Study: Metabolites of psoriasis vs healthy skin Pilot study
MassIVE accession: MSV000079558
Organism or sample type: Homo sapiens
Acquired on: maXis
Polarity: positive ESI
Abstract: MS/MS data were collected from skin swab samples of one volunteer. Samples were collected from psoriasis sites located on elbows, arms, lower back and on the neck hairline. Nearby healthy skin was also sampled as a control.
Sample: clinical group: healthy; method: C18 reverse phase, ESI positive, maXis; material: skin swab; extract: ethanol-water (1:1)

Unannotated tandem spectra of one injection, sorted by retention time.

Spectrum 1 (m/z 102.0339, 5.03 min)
picco 79.0147: 0.48
picco 80.6096: 0.44
picco 88.0254: 1.00
picco 90.3186: 0.14
picco 90.5246: 0.58
picco 96.5885: 0.51
picco 97.0301: 0.52
picco 97.5365: 0.65
picco 99.5312: 0.95

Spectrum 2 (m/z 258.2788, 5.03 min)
picco 89.0572: 0.13
picco 121.1237: 0.18
picco 149.0945: 0.12
picco 151.1136: 0.12
picco 167.1018: 0.10
picco 188.0934: 0.12
picco 194.9268: 0.16
picco 197.1312: 0.12
picco 203.1807: 0.10
picco 207.1357: 0.14
picco 213.0773: 0.08
picco 223.1707: 0.15
picco 225.1491: 0.27
picco 228.1908: 0.12
picco 234.1146: 0.16
picco 238.1162: 0.18
picco 241.1845: 0.11
picco 242.1549: 0.13
picco 242.2229: 0.16
picco 258.2795: 1.00

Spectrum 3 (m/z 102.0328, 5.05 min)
picco 79.0147: 0.32
picco 84.9612: 0.30
picco 88.0214: 1.00
picco 88.0917: 0.10
picco 97.0284: 0.75
picco 100.0319: 0.46

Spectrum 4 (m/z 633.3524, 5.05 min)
picco 95.0497: 0.89
picco 139.1112: 0.52
picco 143.1044: 0.52
picco 146.0901: 0.56
picco 181.1410: 0.50
picco 189.1144: 1.00
picco 227.1265: 0.55
picco 231.1220: 0.65
picco 245.0310: 0.67
picco 307.1787: 0.51
picco 319.1498: 0.55
picco 323.1863: 0.56
picco 335.1311: 0.50
picco 337.1905: 0.50
picco 347.2001: 0.55
picco 359.2565: 0.61
picco 365.1282: 0.54
picco 411.2714: 0.63
picco 427.2802: 0.56
picco 436.2148: 0.54
picco 443.2933: 0.64
picco 602.3485: 0.54

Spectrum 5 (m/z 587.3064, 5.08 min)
picco 125.0627: 0.62
picco 125.0938: 0.60
picco 133.1001: 0.51
picco 135.0798: 0.62
picco 137.0928: 0.52
picco 148.0888: 0.68
picco 167.0735: 0.51
picco 167.1172: 0.62
picco 187.0960: 0.65
picco 234.0599: 0.61
picco 245.1367: 0.70
picco 254.2462: 0.61
picco 317.1783: 0.58
picco 343.1928: 0.70
picco 401.2122: 0.81
picco 411.1707: 0.52
picco 438.3433: 0.56
picco 467.2958: 0.77
picco 553.3420: 0.55
picco 553.9149: 0.62
picco 569.2903: 1.00
picco 587.3091: 0.59

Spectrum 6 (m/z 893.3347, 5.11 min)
picco 103.0527: 0.27
picco 137.0599: 0.51
picco 145.0324: 0.25
picco 175.0368: 0.31
picco 177.0561: 1.00
picco 178.0600: 0.46
picco 189.0926: 0.63
picco 213.1005: 0.27
picco 236.0837: 0.28
picco 242.1672: 0.25
picco 245.1338: 0.25
picco 293.0971: 0.26
picco 304.1550: 0.27
picco 315.1259: 0.36
picco 325.1119: 0.37
picco 327.1655: 0.26
picco 355.1169: 0.31
picco 356.1258: 0.52
picco 369.1889: 0.30
picco 393.1247: 0.27
picco 465.2451: 0.31
picco 505.2383: 0.28

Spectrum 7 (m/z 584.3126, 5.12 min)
picco 121.0318: 0.20
picco 127.1052: 0.19
picco 165.0855: 0.21
picco 168.0798: 0.23
picco 181.0849: 0.20
picco 191.1017: 0.17
picco 198.1317: 0.20
picco 200.1403: 0.19
picco 202.2241: 0.17
picco 227.1290: 0.17
picco 247.1486: 0.18
picco 259.0968: 0.18
picco 325.1837: 0.18
picco 349.2034: 0.18
picco 395.2080: 0.29
picco 424.2016: 0.21
picco 550.2064: 0.19
picco 551.2888: 0.21
picco 565.3521: 0.22
picco 569.3047: 0.26
picco 582.2012: 0.19
picco 584.3116: 1.00

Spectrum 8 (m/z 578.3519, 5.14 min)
picco 172.1088: 0.88
picco 183.1398: 0.82
picco 204.0856: 0.67
picco 281.1030: 1.00
picco 337.1979: 0.68
picco 349.0586: 0.85
picco 352.1704: 0.72
picco 363.2126: 0.68
picco 384.2283: 0.71
picco 385.2226: 0.90
picco 395.2460: 0.69
picco 397.3139: 0.68
picco 409.2623: 0.70
picco 413.3100: 0.70
picco 419.6673: 0.77
picco 467.2657: 0.71
picco 492.1162: 0.70
picco 514.2780: 0.70
picco 523.3521: 0.72
picco 526.3215: 0.70
picco 576.3953: 0.83
picco 578.3442: 0.77

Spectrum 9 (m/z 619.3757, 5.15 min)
picco 95.0551: 0.38
picco 102.0803: 0.38
picco 125.0583: 0.41
picco 199.1291: 0.36
picco 209.1261: 0.37
picco 227.1271: 0.59
picco 229.1704: 0.44
picco 262.1456: 0.39
picco 281.2230: 0.39
picco 328.1371: 0.35
picco 375.2295: 0.39
picco 417.2477: 0.47
picco 466.7202: 0.37
picco 515.2612: 0.36
picco 558.0024: 0.42
picco 567.3334: 0.39
picco 567.3635: 0.36
picco 573.2448: 0.40
picco 583.3585: 0.36
picco 585.3452: 0.41
picco 603.4079: 0.38
picco 617.3569: 1.00

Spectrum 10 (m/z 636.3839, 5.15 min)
picco 154.0900: 0.52
picco 168.0695: 0.49
picco 177.0520: 0.92
picco 181.1063: 0.55
picco 189.1145: 1.00
picco 217.1066: 0.53
picco 245.1494: 0.51
picco 268.1959: 0.48
picco 271.1666: 0.57
picco 275.0960: 0.60
picco 289.1794: 0.54
picco 302.1026: 0.52
picco 353.0514: 0.52
picco 371.1844: 0.52
picco 387.1916: 0.48
picco 401.1350: 0.50
picco 412.2841: 0.56
picco 446.3374: 0.48
picco 479.2405: 0.50
picco 609.3115: 0.48
picco 633.3734: 0.67
picco 634.4329: 0.48

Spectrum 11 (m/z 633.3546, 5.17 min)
picco 132.0746: 0.38
picco 171.1018: 0.92
picco 172.1062: 0.60
picco 189.1111: 0.62
picco 211.0769: 0.46
picco 227.1287: 0.65
picco 228.1398: 0.52
picco 247.1423: 0.37
picco 304.2877: 0.37
picco 340.6601: 0.53
picco 365.2347: 0.54
picco 367.2015: 0.37
picco 370.2630: 0.35
picco 397.2228: 0.44
picco 415.2267: 1.00
picco 418.2350: 0.38
picco 441.2408: 0.36
picco 553.2836: 0.38
picco 599.3165: 0.38
picco 615.3456: 0.39
picco 630.2703: 0.48
picco 633.3615: 0.37

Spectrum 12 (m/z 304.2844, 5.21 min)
picco 111.1154: 0.16
picco 113.0559: 0.15
picco 147.1179: 0.14
picco 181.0500: 0.12
picco 197.0809: 0.20
picco 240.2684: 0.11
picco 241.1567: 0.21
picco 256.2645: 0.20
picco 257.2632: 0.11
picco 265.0892: 0.17
picco 268.2511: 0.17
picco 269.2647: 0.15
picco 272.9766: 0.08
picco 279.0967: 0.08
picco 287.1849: 0.11
picco 289.2876: 0.13
picco 295.1291: 0.11
picco 304.2813: 1.00

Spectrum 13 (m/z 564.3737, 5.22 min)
picco 93.0692: 0.74
picco 99.0798: 0.72
picco 125.0972: 0.74
picco 129.0851: 0.72
picco 173.0803: 0.82
picco 189.1141: 0.91
picco 203.0078: 0.80
picco 238.1837: 0.80
picco 241.1412: 0.75
picco 245.1368: 0.95
picco 254.0846: 0.91
picco 298.0837: 0.97
picco 321.1774: 0.77
picco 355.1725: 0.71
picco 360.4331: 0.95
picco 478.9228: 0.72
picco 497.2583: 0.72
picco 529.3303: 0.70
picco 546.0361: 0.70
picco 555.2819: 0.84
picco 561.3207: 1.00
picco 562.4205: 0.76

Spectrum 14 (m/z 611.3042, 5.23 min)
picco 109.1024: 0.16
picco 139.0690: 0.13
picco 189.1226: 0.13
picco 197.8911: 0.13
picco 211.0929: 0.13
picco 253.1633: 0.14
picco 260.2115: 0.12
picco 263.0895: 0.14
picco 267.1355: 0.13
picco 275.2047: 0.15
picco 306.9767: 0.15
picco 365.2004: 0.16
picco 367.1672: 0.13
picco 423.1900: 0.22
picco 427.2392: 0.13
picco 437.2126: 0.13
picco 467.1325: 0.13
picco 573.3519: 0.17
picco 608.7864: 0.13
picco 609.2893: 0.13
picco 609.3186: 0.16
picco 611.3078: 1.00

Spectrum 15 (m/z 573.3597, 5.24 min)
picco 149.0605: 0.37
picco 189.1084: 0.37
picco 211.1423: 0.36
picco 219.1294: 0.41
picco 227.1247: 0.84
picco 228.9121: 0.36
picco 245.1374: 1.00
picco 259.2952: 0.52
picco 311.1636: 0.41
picco 315.2306: 0.34
picco 371.2161: 0.38
picco 390.2212: 0.34
picco 400.2396: 0.36
picco 438.2517: 0.49
picco 517.2892: 0.56
picco 519.3402: 0.34
picco 524.2938: 0.46
picco 536.3659: 0.37
picco 537.3232: 0.38
picco 537.3679: 0.60
picco 541.2989: 0.45
picco 555.2726: 0.37

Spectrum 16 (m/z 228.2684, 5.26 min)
picco 90.9754: 0.10
picco 97.1022: 0.16
picco 99.0462: 0.13
picco 123.0787: 0.10
picco 149.0605: 0.08
picco 154.1122: 0.15
picco 157.1053: 0.11
picco 158.9672: 0.13
picco 175.1448: 0.05
picco 180.0751: 0.10
picco 186.0867: 0.15
picco 191.1375: 0.13
picco 209.1348: 0.19
picco 211.0914: 0.09
picco 214.1146: 0.11
picco 228.2710: 1.00

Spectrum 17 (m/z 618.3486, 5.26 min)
picco 99.0403: 0.18
picco 125.0977: 0.19
picco 153.0971: 0.19
picco 161.0392: 0.19
picco 169.0891: 0.19
picco 187.0956: 0.28
picco 227.1301: 0.69
picco 273.1738: 0.19
picco 286.2156: 0.20
picco 294.1976: 0.19
picco 397.2283: 0.30
picco 413.2165: 1.00
picco 414.2393: 0.19
picco 429.3211: 0.21
picco 457.2687: 0.19
picco 501.2429: 0.19
picco 583.3067: 0.54
picco 584.3081: 0.24
picco 585.3198: 0.29
picco 601.3184: 0.29
picco 616.4020: 0.27
picco 618.3406: 0.33

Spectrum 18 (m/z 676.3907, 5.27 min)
picco 135.1169: 0.39
picco 141.0949: 0.40
picco 160.0820: 0.39
picco 163.1043: 0.40
picco 165.0881: 0.38
picco 165.1673: 0.43
picco 169.1209: 0.45
picco 227.1320: 0.38
picco 235.1348: 0.40
picco 235.1622: 0.42
picco 245.1556: 0.37
picco 259.1682: 0.40
picco 273.2166: 0.46
picco 367.2359: 0.39
picco 441.3119: 0.43
picco 447.2862: 0.43
picco 469.3610: 0.38
picco 573.3401: 0.37
picco 594.6744: 0.41
picco 639.4304: 1.00
picco 657.4338: 0.73
picco 659.4371: 0.40

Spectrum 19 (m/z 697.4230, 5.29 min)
picco 97.1011: 0.30
picco 109.1002: 0.28
picco 155.1133: 0.33
picco 184.0719: 0.28
picco 209.1146: 0.27
picco 228.1248: 0.28
picco 245.1421: 0.28
picco 275.1290: 0.28
picco 299.0869: 0.33
picco 302.1199: 0.36
picco 331.1654: 0.28
picco 365.2348: 0.29
picco 370.2341: 0.30
picco 431.1519: 0.38
picco 441.2617: 0.30
picco 613.3765: 0.28
picco 651.2487: 0.29
picco 679.3826: 0.29
picco 693.7800: 0.36
picco 695.3262: 0.48
picco 695.3950: 0.71
picco 697.4250: 1.00

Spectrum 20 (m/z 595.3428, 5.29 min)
picco 125.0968: 0.32
picco 171.0998: 0.38
picco 189.1147: 0.28
picco 190.1147: 0.36
picco 211.0939: 0.38
picco 227.1300: 0.79
picco 245.1371: 0.46
picco 369.2264: 0.51
picco 370.2250: 0.35
picco 387.2336: 1.00
picco 388.2426: 0.53
picco 409.2169: 0.50
picco 415.2300: 0.95
picco 416.2373: 0.50
picco 437.2064: 0.35
picco 441.2814: 0.25
picco 539.3163: 0.64
picco 557.3328: 0.37
picco 558.3358: 0.42
picco 575.3470: 0.36
picco 593.3372: 0.28
picco 595.3452: 0.76

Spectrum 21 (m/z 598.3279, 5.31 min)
picco 93.0137: 0.12
picco 169.1021: 0.11
picco 189.0572: 0.15
picco 193.1160: 0.11
picco 211.0922: 0.11
picco 219.1531: 0.13
picco 227.1263: 0.23
picco 251.1211: 0.12
picco 277.3097: 0.11
picco 349.1479: 0.14
picco 370.2441: 0.11
picco 395.2010: 0.11
picco 409.2209: 0.75
picco 410.2174: 0.21
picco 411.2334: 0.12
picco 437.2099: 0.33
picco 542.3266: 0.11
picco 564.3225: 0.11
picco 594.5050: 0.14
picco 595.3415: 0.32
picco 596.3409: 0.21
picco 598.3265: 1.00

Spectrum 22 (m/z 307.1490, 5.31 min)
picco 125.0939: 0.27
picco 131.0896: 0.26
picco 137.0952: 0.26
picco 159.1026: 0.23
picco 169.0426: 0.25
picco 169.1227: 0.26
picco 173.1301: 0.24
picco 181.0555: 0.30
picco 189.1146: 0.37
picco 191.1403: 0.27
picco 217.0305: 0.23
picco 227.0586: 0.24
picco 231.0557: 0.27
picco 236.1022: 0.30
picco 245.0725: 0.25
picco 246.0717: 0.33
picco 249.1812: 0.31
picco 259.1386: 0.33
picco 261.0719: 0.23
picco 263.0791: 0.76
picco 285.1003: 0.32
picco 307.1502: 1.00

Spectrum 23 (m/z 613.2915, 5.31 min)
picco 135.1146: 0.56
picco 159.1151: 0.55
picco 165.0907: 0.55
picco 167.1842: 0.62
picco 203.1355: 0.58
picco 227.0639: 0.54
picco 227.1276: 1.00
picco 228.1348: 0.62
picco 245.0713: 0.61
picco 253.1508: 0.54
picco 293.2085: 0.53
picco 371.2087: 0.64
picco 425.1858: 0.73
picco 427.1985: 0.56
picco 436.3190: 0.58
picco 455.1755: 0.68
picco 471.1966: 0.56
picco 577.3973: 0.58
picco 581.3843: 0.68
picco 596.4003: 0.56
picco 611.3482: 0.71
picco 613.2889: 1.00

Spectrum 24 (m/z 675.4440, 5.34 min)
picco 171.0803: 0.90
picco 182.1218: 0.80
picco 194.1672: 0.71
picco 249.2283: 0.92
picco 277.1939: 0.75
picco 287.0202: 0.79
picco 293.2540: 0.90
picco 305.1790: 0.79
picco 367.2133: 0.87
picco 383.0565: 0.70
picco 409.2666: 0.74
picco 413.3022: 0.83
picco 431.2182: 0.73
picco 433.3137: 0.76
picco 453.3241: 0.77
picco 639.4135: 0.71
picco 640.3798: 0.71
picco 640.4405: 0.87
picco 650.6331: 0.75
picco 657.4367: 1.00
picco 658.4418: 0.89
picco 673.3978: 1.00

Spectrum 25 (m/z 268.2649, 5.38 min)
picco 85.1005: 0.23
picco 107.0839: 0.32
picco 127.0716: 0.16
picco 153.0946: 0.16
picco 160.0467: 0.22
picco 169.0579: 0.22
picco 179.0547: 0.17
picco 179.1053: 0.18
picco 185.0575: 0.16
picco 185.1279: 0.15
picco 205.0295: 0.20
picco 213.0686: 0.17
picco 216.1848: 0.24
picco 227.0874: 0.22
picco 236.0898: 0.20
picco 238.2556: 0.17
picco 245.0948: 0.22
picco 250.2899: 0.15
picco 251.2028: 0.25
picco 252.8218: 0.26
picco 262.7671: 0.20
picco 268.2641: 1.00

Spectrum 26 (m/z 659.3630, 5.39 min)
picco 145.1090: 0.40
picco 167.0684: 0.35
picco 189.1089: 0.43
picco 206.7696: 0.32
picco 209.1239: 0.34
picco 217.0157: 0.35
picco 227.1273: 1.00
picco 245.1388: 0.60
picco 259.1447: 0.32
picco 261.0486: 0.54
picco 379.2157: 0.37
picco 413.1336: 0.43
picco 414.1590: 0.38
picco 415.2300: 0.54
picco 416.2330: 0.47
picco 453.2418: 0.71
picco 469.1610: 0.48
picco 471.2569: 0.64
picco 484.3806: 0.33
picco 641.3478: 0.51
picco 642.3604: 0.36
picco 657.2500: 0.36

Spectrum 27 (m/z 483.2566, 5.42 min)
picco 98.0634: 0.17
picco 99.0462: 0.21
picco 109.0672: 0.16
picco 111.0799: 0.24
picco 133.0979: 0.15
picco 133.1232: 0.22
picco 161.1301: 0.15
picco 197.1090: 0.18
picco 219.1031: 0.15
picco 221.1027: 0.15
picco 267.1194: 0.15
picco 297.1990: 0.17
picco 301.1913: 0.15
picco 355.6636: 0.19
picco 415.0742: 0.15
picco 428.2921: 0.15
picco 429.3006: 0.16
picco 450.3195: 0.15
picco 451.2270: 0.16
picco 481.2273: 0.16
picco 481.2859: 0.21
picco 483.2557: 1.00

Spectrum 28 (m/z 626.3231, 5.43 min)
picco 95.0474: 0.80
picco 95.0939: 0.87
picco 125.1006: 0.83
picco 149.0897: 0.80
picco 153.0898: 0.75
picco 163.1526: 0.78
picco 165.0882: 0.73
picco 169.0968: 0.82
picco 227.1321: 0.75
picco 267.1032: 0.92
picco 283.1600: 0.99
picco 348.1864: 0.90
picco 355.2101: 0.86
picco 454.3064: 0.78
picco 472.3936: 1.00
picco 485.2346: 0.82
picco 531.3000: 0.90
picco 541.2252: 0.92
picco 567.8224: 0.92
picco 577.3266: 0.74
picco 595.3583: 0.74
picco 624.4200: 0.78

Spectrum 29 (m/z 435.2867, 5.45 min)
picco 121.0386: 0.59
picco 125.0982: 0.46
picco 127.0738: 0.57
picco 136.0821: 0.53
picco 139.0760: 0.55
picco 171.0774: 0.55
picco 173.0828: 0.46
picco 192.0811: 0.44
picco 201.1586: 0.46
picco 208.1009: 0.53
picco 209.1547: 0.57
picco 217.1128: 0.44
picco 231.1522: 0.71
picco 325.1942: 0.52
picco 327.1365: 0.45
picco 353.2343: 0.50
picco 398.2296: 0.64
picco 415.2195: 0.53
picco 417.2803: 1.00
picco 418.2754: 0.56
picco 433.2184: 0.54
picco 435.2826: 0.44

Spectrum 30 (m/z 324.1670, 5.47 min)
picco 107.0502: 0.38
picco 151.0768: 0.99
picco 171.0809: 0.75
picco 173.1065: 0.46
picco 175.0763: 0.42
picco 176.0814: 1.00
picco 176.1248: 0.47
picco 177.0652: 0.47
picco 177.0898: 0.39
picco 179.7844: 0.44
picco 184.1042: 0.42
picco 185.0993: 0.47
picco 191.1044: 0.38
picco 202.0968: 0.42
picco 203.1104: 0.40
picco 237.1448: 0.44
picco 243.1060: 0.38
picco 245.0684: 0.39
picco 269.1245: 0.40
picco 281.1210: 0.66
picco 290.2114: 0.47
picco 324.1709: 0.69
